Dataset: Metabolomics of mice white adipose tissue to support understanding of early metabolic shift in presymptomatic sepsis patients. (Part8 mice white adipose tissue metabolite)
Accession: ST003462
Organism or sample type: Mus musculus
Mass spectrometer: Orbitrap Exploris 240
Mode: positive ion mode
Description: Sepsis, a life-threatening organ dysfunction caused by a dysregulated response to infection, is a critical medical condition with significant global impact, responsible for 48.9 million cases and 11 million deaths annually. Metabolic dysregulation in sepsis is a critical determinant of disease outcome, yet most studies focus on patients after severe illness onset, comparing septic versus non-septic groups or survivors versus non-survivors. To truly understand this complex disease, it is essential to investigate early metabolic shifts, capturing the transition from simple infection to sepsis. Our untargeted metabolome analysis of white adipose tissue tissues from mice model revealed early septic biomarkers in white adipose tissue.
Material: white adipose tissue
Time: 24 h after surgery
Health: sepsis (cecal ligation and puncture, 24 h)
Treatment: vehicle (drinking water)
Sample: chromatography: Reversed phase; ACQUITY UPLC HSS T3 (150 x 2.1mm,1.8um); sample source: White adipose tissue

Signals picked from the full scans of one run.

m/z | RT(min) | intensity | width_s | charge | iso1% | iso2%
448.337 | 11.59 | 7.3e4 | 6 | - | - | -
313.310 | 11.60 | 7.1e4 | 40 | - | - | -
482.405 | 11.61 | 7.7e5 | 9 | 1 | 28 | -
522.355 | 11.61 | 4.4e5 | 6 | 1 | 33 | -
521.829 | 11.61 | 7.2e4 | 25 | - | - | -
253.180 | 11.62 | 8.0e4 | 27 | - | - | -
300.290 | 11.62 | 6.9e4 | 7 | - | - | -
340.358 | 11.64 | 1.9e5 | 21 | - | - | -
113.096 | 11.64 | 7.6e4 | 30 | - | - | -
834.615 | 11.64 | 7.2e4 | 4 | - | - | -
438.379 | 11.65 | 5.4e5 | 9 | 1 | 35 | -
371.363 | 11.65 | 2.5e5 | 6 | - | - | -
366.373 | 11.65 | 7.4e4 | 11 | - | - | -
172.170 | 11.65 | 6.8e4 | 18 | - | - | -
255.232 | 11.66 | 4.6e5 | 6 | 1 | 21 | -
272.258 | 11.66 | 2.1e5 | 6 | - | - | -
237.221 | 11.66 | 1.5e5 | 9 | - | - | -
277.214 | 11.66 | 1.4e5 | 6 | - | - | -
444.405 | 11.66 | 9.0e4 | 21 | - | - | -
395.356 | 11.66 | 8.4e4 | 5 | - | - | -
317.269 | 11.66 | 8.2e4 | 3 | - | - | -
131.070 | 11.66 | 8.1e4 | 18 | - | - | -
426.324 | 11.67 | 1.2e5 | 13 | - | - | -
315.253 | 11.68 | 5.0e5 | 6 | 1 | 17 | -
339.251 | 11.68 | 1.6e5 | 5 | - | - | -
193.122 | 11.68 | 8.9e4 | 43 | - | - | -
631.392 | 11.68 | 8.1e4 | 27 | - | - | -
358.274 | 11.68 | 7.2e4 | 3 | - | - | -
579.361 | 11.68 | 7.1e4 | 11 | - | - | -
245.051 | 11.68 | 6.8e4 | 11 | - | - | -
337.235 | 11.70 | 8.1e4 | 5 | - | - | -
746.563 | 11.71 | 2.5e5 | 7 | 1 | 46 | -
129.091 | 11.71 | 8.9e4 | 11 | - | - | -
393.298 | 11.72 | 2.5e5 | 13 | 1 | 25 | -
388.342 | 11.72 | 1.1e5 | 11 | - | - | -
472.780 | 11.72 | 1.0e5 | 94 | - | - | -
428.381 | 11.72 | 8.6e4 | 9 | - | - | -
703.540 | 11.73 | 1.4e5 | 7 | - | - | -
70.065 | 11.73 | 7.7e4 | 39 | - | - | -
511.327 | 11.73 | 7.7e4 | 5 | - | - | -
735.572 | 11.73 | 7.3e4 | 7 | - | - | -
402.358 | 11.75 | 1.1e5 | 16 | - | - | -
270.316 | 11.75 | 1.1e5 | 7 | - | - | -
209.190 | 11.75 | 8.7e4 | 120 | - | - | -
587.868 | 11.75 | 8.1e4 | 3 | - | - | -
554.176 | 11.76 | 6.8e5 | 5 | 1 | 43 | 36
537.149 | 11.76 | 1.8e5 | 5 | 1 | 37 | -
449.360 | 11.76 | 1.1e5 | 36 | - | - | -
199.133 | 11.76 | 7.3e4 | 39 | - | - | -
152.969 | 11.76 | 7.1e4 | 8 | - | - | -
246.178 | 11.76 | 7.1e4 | 14 | - | - | -
371.101 | 11.77 | 4.1e5 | 5 | 1 | 26 | 22
528.768 | 11.77 | 7.6e4 | 11 | - | - | -
427.378 | 11.78 | 2.5e5 | 34 | - | - | -
311.164 | 11.78 | 1.3e5 | 5 | - | - | -
551.345 | 11.78 | 7.0e4 | 18 | - | - | -
659.513 | 11.79 | 2.1e5 | 8 | - | - | -
241.180 | 11.79 | 7.6e4 | 16 | - | - | -
631.392 | 11.79 | 7.5e4 | 7 | - | - | -
187.096 | 11.79 | 6.9e4 | 14 | - | - | -
127.075 | 11.80 | 8.1e4 | 171 | - | - | -
331.889 | 11.80 | 7.8e4 | 35 | - | - | -
365.303 | 11.80 | 6.8e4 | 7 | - | - | -
441.298 | 11.81 | 1.2e5 | 68 | - | - | -
491.309 | 11.81 | 9.3e4 | 45 | - | - | -
336.326 | 11.81 | 9.0e4 | 32 | - | - | -
285.298 | 11.81 | 8.9e4 | 36 | - | - | -
197.154 | 11.81 | 8.6e4 | 38 | - | - | -
565.855 | 11.81 | 7.8e4 | 4 | - | - | -
193.159 | 11.81 | 6.8e4 | 10 | - | - | -
430.389 | 11.83 | 7.6e5 | 5 | 1 | 28 | -
614.484 | 11.83 | 6.0e5 | 8 | 1 | 37 | -
213.160 | 11.83 | 8.1e4 | 67 | - | - | -
347.125 | 11.83 | 7.5e4 | 12 | - | - | -
315.134 | 11.83 | 7.5e4 | 29 | - | - | -
774.556 | 11.83 | 7.1e4 | 5 | - | - | -
369.384 | 11.84 | 2.3e5 | 9 | - | - | -
271.206 | 11.84 | 1.3e5 | 6 | - | - | -
153.127 | 11.84 | 7.2e4 | 16 | - | - | -
570.458 | 11.85 | 6.5e5 | 8 | 1 | 39 | -
735.574 | 11.85 | 1.1e5 | 5 | - | - | -
730.531 | 11.85 | 1.1e5 | 7 | - | - | -
97.101 | 11.85 | 8.5e4 | 28 | - | - | -
237.185 | 11.85 | 7.7e4 | 17 | - | - | -
150.112 | 11.85 | 7.0e4 | 10 | - | - | -
521.773 | 11.87 | 8.6e4 | 37 | - | - | -
579.361 | 11.87 | 8.3e4 | 6 | - | - | -
528.767 | 11.88 | 8.7e4 | 13 | - | - | -
148.097 | 11.88 | 6.8e4 | 17 | - | - | -
258.214 | 11.89 | 8.9e4 | 133 | - | - | -
87.082 | 11.90 | 4.5e5 | 4 | - | - | -
257.248 | 11.90 | 7.2e4 | 11 | - | - | -
526.431 | 11.91 | 7.3e5 | 8 | 1 | 33 | -
377.229 | 11.92 | 2.3e5 | 5 | - | - | -
686.505 | 11.92 | 2.1e5 | 9 | 1 | 35 | -
348.275 | 11.92 | 1.1e5 | 5 | - | - | -
477.301 | 11.93 | 8.1e4 | 19 | - | - | -
517.778 | 11.93 | 7.7e4 | 11 | - | - | -
270.279 | 11.94 | 1.4e5 | 6 | - | - | -
380.337 | 11.94 | 7.2e4 | 59 | - | - | -
197.117 | 11.94 | 6.8e4 | 14 | - | - | -
482.405 | 11.95 | 6.8e5 | 9 | 1 | 30 | -
143.070 | 11.95 | 8.4e4 | 28 | - | - | -
303.253 | 11.95 | 7.2e4 | 5 | - | - | -
595.372 | 11.96 | 8.0e4 | 24 | - | - | -
300.290 | 11.99 | 3.9e5 | 6 | 1 | 21 | -
642.479 | 11.99 | 2.0e5 | 9 | 1 | 44 | -
200.164 | 11.99 | 1.1e5 | 9 | - | - | -
394.353 | 12.00 | 2.5e5 | 18 | 1 | 27 | -
434.852 | 12.00 | 7.9e4 | 37 | - | - | -
388.394 | 12.01 | 2.6e5 | 7 | 1 | 29 | -
598.452 | 12.01 | 2.5e5 | 9 | 1 | 40 | -
377.326 | 12.01 | 1.4e5 | 9 | - | - | -
271.206 | 12.01 | 9.5e4 | 5 | - | - | -
535.335 | 12.01 | 9.1e4 | 41 | - | - | -
281.912 | 12.01 | 8.9e4 | 58 | - | - | -
684.297 | 12.01 | 7.2e4 | 21 | - | - | -
533.280 | 12.02 | 1.7e5 | 7 | 1 | 34 | -
564.359 | 12.02 | 7.7e4 | 39 | - | - | -
467.302 | 12.02 | 6.8e4 | 7 | - | - | -
113.096 | 12.03 | 7.3e4 | 19 | - | - | -
565.855 | 12.04 | 8.7e4 | 22 | - | - | -
197.154 | 12.05 | 8.1e4 | 32 | - | - | -
359.243 | 12.06 | 7.8e4 | 45 | - | - | -
237.221 | 12.06 | 7.0e4 | 5 | - | - | -
469.296 | 12.07 | 8.1e4 | 53 | - | - | -
503.799 | 12.07 | 6.9e4 | 5 | - | - | -
538.539 | 12.08 | 9.0e4 | 37 | - | - | -
199.133 | 12.08 | 7.6e4 | 14 | - | - | -
691.350 | 12.08 | 7.5e4 | 24 | - | - | -
554.429 | 12.10 | 2.4e5 | 9 | 1 | 34 | -
491.309 | 12.10 | 1.1e5 | 9 | - | - | -
153.127 | 12.10 | 8.0e4 | 11 | - | - | -
617.385 | 12.10 | 6.8e4 | 17 | - | - | -
746.563 | 12.11 | 1.0e5 | 6 | - | - | -
579.361 | 12.11 | 7.0e4 | 20 | - | - | -
177.956 | 12.12 | 6.9e4 | 30 | - | - | -
388.342 | 12.13 | 1.5e5 | 6 | - | - | -
267.230 | 12.13 | 8.4e4 | 16 | - | - | -
521.829 | 12.13 | 7.1e4 | 11 | - | - | -
255.158 | 12.14 | 8.0e4 | 108 | - | - | -
573.358 | 12.14 | 7.0e4 | 16 | - | - | -
431.777 | 12.14 | 6.8e4 | 15 | - | - | -
109.065 | 12.15 | 8.4e4 | 144 | - | - | -
230.890 | 12.15 | 7.2e4 | 19 | - | - | -
510.400 | 12.16 | 2.5e5 | 10 | 1 | 34 | -
702.536 | 12.17 | 1.6e5 | 7 | - | - | -
213.185 | 12.17 | 7.5e4 | 62 | - | - | -
480.157 | 12.18 | 9.7e4 | 3 | - | - | -
608.386 | 12.18 | 6.9e4 | 11 | - | - | -
658.510 | 12.19 | 1.9e5 | 7 | - | - | -
730.531 | 12.19 | 1.0e5 | 7 | - | - | -
477.301 | 12.19 | 7.1e4 | 15 | - | - | -
474.415 | 12.21 | 1.0e5 | 34 | - | - | -
528.768 | 12.21 | 6.8e4 | 9 | - | - | -
466.374 | 12.22 | 2.0e5 | 9 | - | - | -
344.316 | 12.22 | 1.6e5 | 6 | - | - | -
387.214 | 12.22 | 9.5e4 | 88 | - | - | -
489.314 | 12.22 | 8.7e4 | 24 | - | - | -
103.075 | 12.22 | 7.4e4 | 49 | - | - | -
513.416 | 12.22 | 7.4e4 | 15 | - | - | -
518.812 | 12.23 | 7.9e4 | 67 | - | - | -
313.310 | 12.23 | 7.9e4 | 35 | - | - | -
599.456 | 12.23 | 7.0e4 | 4 | - | - | -
470.812 | 12.23 | 6.8e4 | 7 | - | - | -
609.881 | 12.24 | 8.0e4 | 12 | - | - | -
614.484 | 12.25 | 2.2e5 | 8 | 1 | 33 | -
686.504 | 12.26 | 1.2e5 | 9 | - | - | -
297.279 | 12.27 | 1.8e5 | 8 | - | - | -
337.272 | 12.27 | 9.6e4 | 88 | - | - | -
269.211 | 12.27 | 8.0e4 | 23 | - | - | -
570.457 | 12.28 | 2.5e5 | 8 | 1 | 36 | -
517.778 | 12.28 | 9.4e4 | 54 | - | - | -
199.133 | 12.28 | 7.2e4 | 11 | - | - | -
471.796 | 12.28 | 7.1e4 | 16 | - | - | -
244.227 | 12.28 | 6.8e4 | 8 | - | - | -
279.232 | 12.29 | 7.3e4 | 9 | - | - | -
446.802 | 12.29 | 6.8e4 | 10 | - | - | -
207.174 | 12.31 | 7.0e4 | 14 | - | - | -
642.479 | 12.33 | 1.9e5 | 7 | - | - | -
88.022 | 12.33 | 7.3e4 | 74 | - | - | -
526.431 | 12.34 | 2.7e5 | 8 | 1 | 34 | -
125.032 | 12.34 | 9.0e4 | 17 | - | - | -
127.112 | 12.34 | 7.2e4 | 14 | - | - | -
533.340 | 12.34 | 7.1e4 | 12 | - | - | -
154.123 | 12.34 | 6.8e4 | 5 | - | - | -
309.240 | 12.35 | 1.0e5 | 21 | - | - | -
422.348 | 12.36 | 9.1e4 | 16 | - | - | -
206.988 | 12.36 | 8.5e4 | 20 | - | - | -
207.159 | 12.36 | 7.9e4 | 9 | - | - | -
513.322 | 12.37 | 9.3e4 | 53 | - | - | -
482.405 | 12.38 | 2.9e5 | 7 | - | - | -
551.345 | 12.38 | 7.4e4 | 10 | - | - | -
528.768 | 12.38 | 7.1e4 | 27 | - | - | -
598.453 | 12.39 | 2.1e5 | 8 | 1 | 36 | -
70.073 | 12.39 | 8.6e4 | 60 | - | - | -
564.359 | 12.39 | 8.5e4 | 154 | - | - | -
163.075 | 12.39 | 7.7e4 | 57 | - | - | -
438.379 | 12.40 | 3.1e5 | 8 | - | - | -
306.300 | 12.40 | 6.9e4 | 11 | - | - | -
331.284 | 12.41 | 7.6e5 | 7 | 1 | 22 | -
313.274 | 12.41 | 7.3e5 | 7 | 1 | 18 | -
385.379 | 12.41 | 2.1e5 | 6 | - | - | -
369.240 | 12.41 | 1.4e5 | 7 | - | - | -
394.353 | 12.42 | 1.9e5 | 9 | - | - | -
491.309 | 12.42 | 7.7e4 | 15 | - | - | -
348.311 | 12.42 | 7.4e4 | 4 | - | - | -
573.358 | 12.42 | 7.3e4 | 14 | - | - | -
289.274 | 12.44 | 3.3e5 | 11 | - | - | -
479.371 | 12.44 | 3.3e5 | 33 | 1 | 27 | -
439.378 | 12.44 | 2.3e5 | 30 | 1 | 25 | -
377.326 | 12.44 | 1.2e5 | 8 | - | - | -
190.988 | 12.44 | 7.3e4 | 59 | - | - | -
287.269 | 12.44 | 6.9e4 | 72 | - | - | -
333.300 | 12.45 | 2.4e5 | 13 | - | - | -
427.303 | 12.45 | 2.0e5 | 11 | - | - | -
350.327 | 12.45 | 1.8e5 | 9 | - | - | -
489.314 | 12.45 | 7.2e4 | 4 | - | - | -
554.429 | 12.48 | 2.0e5 | 7 | - | - | -
87.085 | 12.48 | 1.5e5 | 12 | - | - | -
348.275 | 12.49 | 2.3e5 | 7 | - | - | -
237.185 | 12.49 | 7.1e4 | 3 | - | - | -
135.102 | 12.49 | 6.8e4 | 19 | - | - | -
150.112 | 12.50 | 6.9e4 | 23 | - | - | -
579.361 | 12.51 | 7.2e4 | 17 | - | - | -
315.134 | 12.53 | 8.7e4 | 18 | - | - | -
253.180 | 12.53 | 8.2e4 | 66 | - | - | -
207.159 | 12.53 | 7.1e4 | 9 | - | - | -
804.489 | 12.53 | 7.0e4 | 13 | - | - | -
158.962 | 12.53 | 7.0e4 | 5 | - | - | -
297.082 | 12.54 | 8.4e4 | 5 | - | - | -
177.956 | 12.54 | 8.2e4 | 18 | - | - | -
197.117 | 12.54 | 7.3e4 | 7 | - | - | -
510.400 | 12.56 | 1.8e5 | 8 | - | - | -
472.780 | 12.58 | 9.0e4 | 184 | - | - | -
760.579 | 12.58 | 8.4e4 | 8 | - | - | -
507.793 | 12.59 | 9.0e4 | 82 | - | - | -
466.374 | 12.60 | 1.4e5 | 9 | - | - | -
143.070 | 12.60 | 7.9e4 | 40 | - | - | -
200.164 | 12.61 | 9.3e4 | 34 | - | - | -
734.569 | 12.61 | 7.3e4 | 7 | - | - | -
716.552 | 12.62 | 1.4e5 | 10 | - | - | -
445.288 | 12.62 | 8.0e4 | 10 | - | - | -
549.507 | 12.62 | 7.6e4 | 22 | - | - | -
470.812 | 12.62 | 7.3e4 | 22 | - | - | -
269.211 | 12.62 | 6.8e4 | 18 | - | - | -
291.195 | 12.63 | 7.8e4 | 16 | - | - | -
97.101 | 12.63 | 7.6e4 | 7 | - | - | -
297.242 | 12.63 | 7.6e4 | 21 | - | - | -
614.484 | 12.63 | 7.3e4 | 16 | - | - | -
174.962 | 12.67 | 7.4e4 | 19 | - | - | -
446.802 | 12.67 | 7.1e4 | 15 | - | - | -
672.525 | 12.68 | 2.1e5 | 13 | 1 | 48 | -
189.112 | 12.69 | 1.0e5 | 144 | - | - | -
139.075 | 12.69 | 7.5e4 | 43 | - | - | -
347.125 | 12.69 | 7.5e4 | 22 | - | - | -
207.159 | 12.69 | 7.1e4 | 20 | - | - | -
477.301 | 12.70 | 8.8e4 | 29 | - | - | -
152.969 | 12.70 | 7.1e4 | 15 | - | - | -
601.374 | 12.70 | 6.9e4 | 13 | - | - | -
546.488 | 12.71 | 8.1e4 | 27 | - | - | -
103.050 | 12.71 | 7.5e4 | 34 | - | - | -
628.499 | 12.73 | 3.1e5 | 12 | 1 | 35 | -
470.812 | 12.73 | 7.6e4 | 14 | - | - | -
469.296 | 12.74 | 8.8e4 | 37 | - | - | -
369.384 | 12.74 | 7.8e4 | 29 | - | - | -
434.852 | 12.75 | 7.2e4 | 3 | - | - | -
246.178 | 12.76 | 7.1e4 | 10 | - | - | -
584.473 | 12.78 | 3.7e5 | 13 | 1 | 33 | -
253.143 | 12.78 | 7.1e4 | 43 | - | - | -
177.956 | 12.79 | 8.9e4 | 3 | - | - | -
285.221 | 12.80 | 1.2e5 | 7 | - | - | -
631.392 | 12.80 | 7.6e4 | 17 | - | - | -
489.314 | 12.81 | 7.2e4 | 11 | - | - | -
540.447 | 12.82 | 4.1e5 | 12 | 1 | 39 | -
579.361 | 12.82 | 8.1e4 | 7 | - | - | -
467.301 | 12.82 | 7.1e4 | 9 | - | - | -
543.842 | 12.83 | 8.4e4 | 22 | - | - | -
197.154 | 12.83 | 7.7e4 | 27 | - | - | -
279.232 | 12.84 | 7.6e4 | 32 | - | - | -
632.277 | 12.84 | 7.3e4 | 14 | - | - | -
153.127 | 12.85 | 7.3e4 | 9 | - | - | -
491.309 | 12.86 | 7.6e4 | 28 | - | - | -
701.410 | 12.86 | 7.1e4 | 12 | - | - | -
183.174 | 12.86 | 6.9e4 | 20 | - | - | -
445.120 | 12.87 | 1.2e5 | 5 | - | - | -
291.195 | 12.87 | 7.9e4 | 16 | - | - | -
215.126 | 12.87 | 7.4e4 | 7 | - | - | -
608.385 | 12.87 | 7.1e4 | 9 | - | - | -
143.107 | 12.87 | 6.9e4 | 16 | - | - | -
496.421 | 12.89 | 3.9e5 | 14 | 1 | 29 | -
494.173 | 12.89 | 9.2e4 | 5 | - | - | -
535.335 | 12.90 | 9.2e4 | 39 | - | - | -
196.126 | 12.90 | 7.5e4 | 12 | - | - | -
87.084 | 12.92 | 3.4e5 | 17 | - | - | -
471.795 | 12.92 | 7.7e4 | 18 | - | - | -
601.374 | 12.92 | 6.9e4 | 11 | - | - | -
304.261 | 12.93 | 2.8e5 | 7 | - | - | -
206.988 | 12.93 | 6.8e4 | 7 | - | - | -
408.368 | 12.94 | 1.5e5 | 8 | - | - | -
193.159 | 12.94 | 7.2e4 | 5 | - | - | -
265.253 | 12.94 | 7.0e4 | 4 | - | - | -
233.175 | 12.94 | 6.9e4 | 9 | - | - | -
315.253 | 12.94 | 6.8e4 | 9 | - | - | -
452.394 | 12.95 | 3.2e5 | 13 | 1 | 26 | -
600.698 | 12.95 | 9.0e4 | 262 | - | - | -
446.801 | 12.95 | 8.4e4 | 22 | - | - | -
325.199 | 12.95 | 8.0e4 | 71 | - | - | -
237.185 | 12.96 | 6.9e4 | 24 | - | - | -
213.185 | 12.97 | 7.6e4 | 66 | - | - | -
89.964 | 12.97 | 7.4e4 | 34 | - | - | -
402.358 | 12.97 | 7.1e4 | 12 | - | - | -
684.203 | 12.97 | 7.1e4 | 5 | - | - | -
278.246 | 12.97 | 6.8e4 | 8 | - | - | -
570.458 | 12.98 | 7.9e4 | 7 | - | - | -
199.126 | 12.98 | 7.7e4 | 86 | - | - | -
253.143 | 12.98 | 7.4e4 | 9 | - | - | -
97.101 | 12.99 | 9.1e4 | 22 | - | - | -
716.439 | 12.99 | 6.9e4 | 5 | - | - | -
181.987 | 12.99 | 6.8e4 | 17 | - | - | -
362.327 | 13.01 | 6.8e5 | 7 | 1 | 22 | -
388.323 | 13.01 | 2.7e5 | 7 | - | - | -
628.500 | 13.01 | 2.3e5 | 5 | 1 | 26 | -
257.247 | 13.01 | 1.7e5 | 8 | - | - | -
297.242 | 13.01 | 8.4e4 | 5 | - | - | -
85.101 | 13.01 | 8.0e4 | 121 | - | - | -
143.070 | 13.01 | 7.8e4 | 16 | - | - | -
139.112 | 13.01 | 7.6e4 | 122 | - | - | -
387.326 | 13.01 | 7.1e4 | 3 | - | - | -
378.266 | 13.01 | 7.0e4 | 5 | - | - | -
239.237 | 13.02 | 7.4e5 | 6 | 1 | 18 | -
374.307 | 13.02 | 5.2e5 | 7 | 1 | 24 | -
379.262 | 13.02 | 3.1e5 | 7 | - | - | -
357.280 | 13.02 | 2.3e5 | 7 | - | - | -
393.278 | 13.02 | 2.1e5 | 6 | - | - | -
373.311 | 13.02 | 1.6e5 | 7 | - | - | -
691.530 | 13.02 | 1.5e5 | 4 | - | - | -
431.209 | 13.02 | 1.3e5 | 4 | - | - | -
397.272 | 13.02 | 1.2e5 | 11 | - | - | -
127.112 | 13.02 | 1.1e5 | 40 | - | - | -
395.237 | 13.02 | 1.0e5 | 5 | - | - | -
409.252 | 13.02 | 9.9e4 | 6 | - | - | -
371.296 | 13.02 | 9.7e4 | 4 | - | - | -
587.868 | 13.02 | 9.2e4 | 28 | - | - | -
268.227 | 13.02 | 8.8e4 | 15 | - | - | -
213.160 | 13.02 | 8.0e4 | 15 | - | - | -
434.852 | 13.02 | 7.4e4 | 18 | - | - | -
565.855 | 13.03 | 8.7e4 | 18 | - | - | -
551.345 | 13.03 | 7.7e4 | 14 | - | - | -
315.134 | 13.03 | 7.3e4 | 38 | - | - | -
135.117 | 13.04 | 8.8e4 | 126 | - | - | -
533.340 | 13.04 | 7.9e4 | 3 | - | - | -
113.096 | 13.04 | 7.9e4 | 36 | - | - | -
163.075 | 13.04 | 7.8e4 | 15 | - | - | -
193.970 | 13.05 | 8.1e4 | 68 | - | - | -
760.463 | 13.05 | 7.5e4 | 24 | - | - | -
584.473 | 13.06 | 2.5e5 | 7 | 1 | 30 | -
270.279 | 13.06 | 1.8e5 | 7 | - | - | -
439.203 | 13.06 | 8.9e4 | 4 | - | - | -
512.415 | 13.06 | 8.4e4 | 113 | - | - | -
125.032 | 13.06 | 7.4e4 | 65 | - | - | -
135.102 | 13.06 | 7.3e4 | 32 | - | - | -
477.301 | 13.07 | 9.9e4 | 35 | - | - | -
609.881 | 13.07 | 9.8e4 | 3 | - | - | -
521.829 | 13.07 | 7.7e4 | 25 | - | - | -
467.301 | 13.08 | 8.8e4 | 6 | - | - | -
716.552 | 13.09 | 9.7e4 | 8 | - | - | -
282.204 | 13.09 | 7.9e4 | 11 | - | - | -
183.174 | 13.09 | 7.2e4 | 7 | - | - | -
543.842 | 13.11 | 9.0e4 | 74 | - | - | -
540.447 | 13.12 | 2.7e5 | 7 | 1 | 36 | -
579.362 | 13.12 | 8.1e4 | 18 | - | - | -
150.112 | 13.13 | 6.9e4 | 19 | - | - | -
672.525 | 13.14 | 1.6e5 | 9 | - | - | -
631.392 | 13.15 | 7.6e4 | 11 | - | - | -
429.369 | 13.15 | 7.5e4 | 4 | - | - | -
113.096 | 13.16 | 7.0e4 | 24 | - | - | -
629.503 | 13.16 | 6.9e4 | 8 | - | - | -
215.126 | 13.16 | 6.8e4 | 15 | - | - | -
573.357 | 13.17 | 7.6e4 | 6 | - | - | -
496.421 | 13.18 | 2.2e5 | 8 | 1 | 30 | -
570.458 | 13.20 | 8.0e4 | 28 | - | - | -
163.075 | 13.20 | 7.0e4 | 37 | - | - | -
243.195 | 13.21 | 8.4e4 | 39 | - | - | -
628.499 | 13.23 | 2.1e5 | 11 | - | - | -
716.436 | 13.24 | 7.4e4 | 11 | - | - | -
244.227 | 13.24 | 7.3e4 | 15 | - | - | -
408.368 | 13.25 | 9.2e4 | 7 | - | - | -
272.258 | 13.25 | 7.3e4 | 68 | - | - | -
584.473 | 13.26 | 2.4e5 | 10 | 1 | 33 | -
127.112 | 13.26 | 7.3e4 | 32 | - | - | -
143.107 | 13.27 | 7.3e4 | 7 | - | - | -
380.337 | 13.29 | 7.4e4 | 24 | - | - | -
609.881 | 13.30 | 7.0e4 | 3 | - | - | -
656.494 | 13.32 | 8.4e4 | 13 | - | - | -
694.496 | 13.32 | 7.2e4 | 28 | - | - | -
540.447 | 13.35 | 3.0e5 | 10 | 1 | 31 | -
579.361 | 13.35 | 8.4e4 | 13 | - | - | -
551.345 | 13.35 | 7.4e4 | 13 | - | - | -
135.969 | 13.36 | 6.8e4 | 12 | - | - | -
